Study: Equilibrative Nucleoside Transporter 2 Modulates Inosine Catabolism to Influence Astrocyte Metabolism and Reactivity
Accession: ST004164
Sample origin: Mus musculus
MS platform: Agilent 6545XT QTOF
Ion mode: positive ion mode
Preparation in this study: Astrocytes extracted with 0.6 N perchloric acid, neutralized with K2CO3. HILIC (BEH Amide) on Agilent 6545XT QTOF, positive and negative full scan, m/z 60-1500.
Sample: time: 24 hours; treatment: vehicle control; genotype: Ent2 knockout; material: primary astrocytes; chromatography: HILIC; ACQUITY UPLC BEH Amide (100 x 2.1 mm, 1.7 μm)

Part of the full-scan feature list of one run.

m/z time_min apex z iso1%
138.055 2.92 1.3e3 - -
165.054 2.93 1.5e3 - -
463.978 2.93 5.4e2 - -
91.054 2.93 5.1e2 - -
182.082 2.93 1.5e3 - -
123.044 2.93 8.5e2 - -
93.011 2.93 5.6e2 - -
104.082 2.94 1.4e3 - -
226.090 2.94 7.1e2 - -
101.008 2.94 4.0e2 - -
145.050 2.95 1.3e3 - -
144.102 2.95 1.2e3 - -
332.956 2.95 6.4e2 - -
93.070 2.95 3.6e2 - -
223.977 2.95 3.5e2 - -
241.154 2.96 1.2e3 - -
420.013 2.96 1.1e3 - -
122.081 2.96 1.0e3 - -
359.124 2.96 6.1e2 - -
139.051 2.96 5.3e2 - -
250.128 2.96 4.8e2 - -
310.966 2.96 4.3e2 - -
77.039 2.96 4.3e2 - -
213.208 2.96 3.6e2 - -
167.107 2.96 3.5e2 - -
196.143 2.96 3.3e2 - -
375.097 2.96 3.0e2 - -
55.054 2.97 5.4e2 - -
435.984 2.97 4.9e2 - -
109.076 2.97 4.6e2 - -
81.070 2.97 4.4e2 - -
74.096 2.97 3.4e2 - -
103.086 2.97 5.9e2 - -
457.967 2.97 3.5e2 - -
288.289 2.97 3.5e2 - -
160.098 2.97 3.4e2 - -
109.101 2.97 3.3e2 - -
114.066 2.97 3.2e2 - -
112.095 2.97 2.8e2 - -
104.071 2.98 8.6e2 - -
441.995 2.98 6.6e2 - -
90.110 2.98 5.2e2 - -
262.121 2.98 5.1e2 - -
152.070 2.98 4.1e2 - -
105.954 2.98 4.0e2 - -
95.086 2.98 3.4e2 - -
121.102 2.98 3.2e2 - -
99.044 2.98 2.7e2 - -
361.190 2.99 5.4e2 - -
817.037 2.99 3.7e2 - -
692.022 2.99 3.5e2 - -
184.180 2.99 2.8e2 - -
545.028 3.00 7.5e2 - -
102.091 3.00 7.2e2 - -
670.041 3.00 6.0e2 - -
160.108 3.00 4.0e2 - -
279.059 3.00 3.1e2 - -
124.087 3.00 2.6e2 - -
795.056 3.01 8.1e2 - -
413.998 3.01 6.6e2 - -
248.186 3.01 5.3e2 - -
163.973 3.02 1.1e3 - -
297.159 3.02 8.0e2 - -
131.118 3.02 7.3e2 - -
119.089 3.02 4.5e2 - -
288.983 3.02 5.9e2 - -
648.060 3.03 9.9e2 - -
150.000 3.03 3.9e2 - -
585.552 3.04 3.6e2 - -
376.050 3.05 1.3e3 - -
751.093 3.05 8.5e2 - -
1023.102 3.05 7.2e2 1 48
876.107 3.05 6.5e2 - -
96.996 3.05 4.5e2 - -
898.087 3.05 4.3e2 - -
273.017 3.06 9.8e2 - -
539.019 3.06 5.6e2 - -
108.995 3.06 3.5e2 - -
83.911 3.07 1.2e3 - -
129.102 3.07 5.7e2 - -
186.087 3.08 1.5e3 - -
59.061 3.08 1.4e3 - -
186.160 3.08 7.9e2 - -
294.999 3.08 6.2e2 - -
316.982 3.09 8.6e2 - -
271.158 3.09 7.5e2 - -
95.061 3.09 6.1e2 - -
441.996 3.09 4.5e2 - -
359.123 3.09 4.2e2 - -
79.042 3.09 4.0e2 - -
123.055 3.10 1.4e3 - -
185.960 3.10 1.3e3 - -
112.076 3.10 1.1e3 - -
248.149 3.10 8.5e2 - -
332.956 3.10 5.8e2 - -
310.966 3.10 3.8e2 - -
79.054 3.10 3.6e2 - -
124.086 3.10 2.5e2 - -
92.050 3.11 1.5e3 - -
111.055 3.11 4.9e2 - -
328.223 3.11 4.6e2 - -
304.168 3.11 3.8e2 - -
196.143 3.11 3.6e2 - -
202.101 3.11 3.2e2 - -
78.034 3.11 3.0e2 - -
113.060 3.11 2.9e2 - -
103.955 3.12 1.2e3 - -
130.159 3.12 9.9e2 - -
239.223 3.12 3.1e2 - -
110.096 3.12 1.3e3 - -
124.025 3.12 1.2e3 - -
202.180 3.12 6.4e2 - -
93.057 3.12 5.8e2 - -
125.071 3.12 4.2e2 - -
158.092 3.12 3.9e2 - -
186.197 3.12 3.1e2 - -
169.133 3.12 2.5e2 - -
172.181 3.13 6.9e2 - -
100.076 3.13 6.1e2 - -
164.128 3.13 4.3e2 - -
90.091 3.14 1.4e3 - -
110.071 3.14 8.8e2 - -
204.130 3.14 7.9e2 - -
101.008 3.14 5.7e2 - -
93.070 3.14 5.3e2 - -
122.097 3.14 5.2e2 - -
152.071 3.14 5.1e2 - -
148.097 3.14 4.0e2 - -
119.089 3.14 3.7e2 - -
140.126 3.14 3.6e2 - -
121.040 3.14 3.1e2 - -
210.196 3.14 2.7e2 - -
155.117 3.15 1.4e3 - -
82.998 3.15 1.2e3 - -
198.087 3.15 6.9e2 - -
103.086 3.15 6.1e2 - -
201.159 3.15 5.9e2 - -
105.954 3.15 5.1e2 - -
124.076 3.16 5.1e2 - -
113.071 3.16 3.9e2 - -
427.376 3.16 3.2e2 - -
246.138 3.16 3.1e2 - -
198.197 3.17 1.5e3 - -
194.116 3.17 1.1e3 - -
229.155 3.17 4.8e2 - -
262.981 3.17 4.5e2 - -
156.077 3.17 4.0e2 - -
399.346 3.17 3.7e2 - -
110.060 3.17 3.4e2 - -
195.121 3.17 3.2e2 - -
186.112 3.17 3.2e2 - -
172.145 3.17 1.5e3 - -
125.107 3.17 1.4e3 - -
96.081 3.17 7.5e2 - -
222.112 3.17 6.7e2 - -
201.101 3.17 5.1e2 - -
143.018 3.17 4.3e2 - -
91.054 3.17 3.6e2 - -
217.230 3.17 3.1e2 - -
56.049 3.17 3.0e2 - -
109.076 3.18 7.4e2 - -
167.107 3.18 5.2e2 - -
158.996 3.18 4.5e2 - -
99.044 3.18 4.2e2 - -
189.086 3.18 3.8e2 - -
421.328 3.18 3.3e2 - -
223.977 3.19 7.2e2 - -
153.138 3.19 4.9e2 - -
113.060 3.19 4.6e2 - -
136.062 3.19 3.7e2 - -
425.362 3.19 3.0e2 - -
256.140 3.19 2.8e2 - -
86.060 3.20 1.6e3 - -
335.105 3.20 1.3e3 - -
97.065 3.20 6.9e2 - -
147.077 3.20 5.4e2 - -
90.110 3.20 5.2e2 - -
95.086 3.20 4.2e2 - -
114.066 3.20 3.5e2 - -
174.088 3.20 3.2e2 - -
234.917 3.20 3.0e2 - -
101.060 3.20 2.9e2 - -
236.149 3.21 1.1e3 - -
261.174 3.21 5.6e2 - -
81.070 3.21 5.0e2 - -
128.070 3.21 4.4e2 - -
213.207 3.21 3.9e2 - -
149.024 3.21 3.5e2 - -
153.091 3.21 3.0e2 - -
268.090 3.22 8.3e2 - -
123.081 3.22 6.4e2 - -
85.910 3.22 5.0e2 - -
77.038 3.22 4.0e2 - -
121.102 3.22 3.7e2 - -
82.065 3.22 9.6e2 - -
187.108 3.22 9.3e2 - -
246.108 3.22 8.2e2 - -
157.169 3.22 7.0e2 - -
99.099 3.22 5.8e2 - -
143.154 3.22 5.3e2 - -
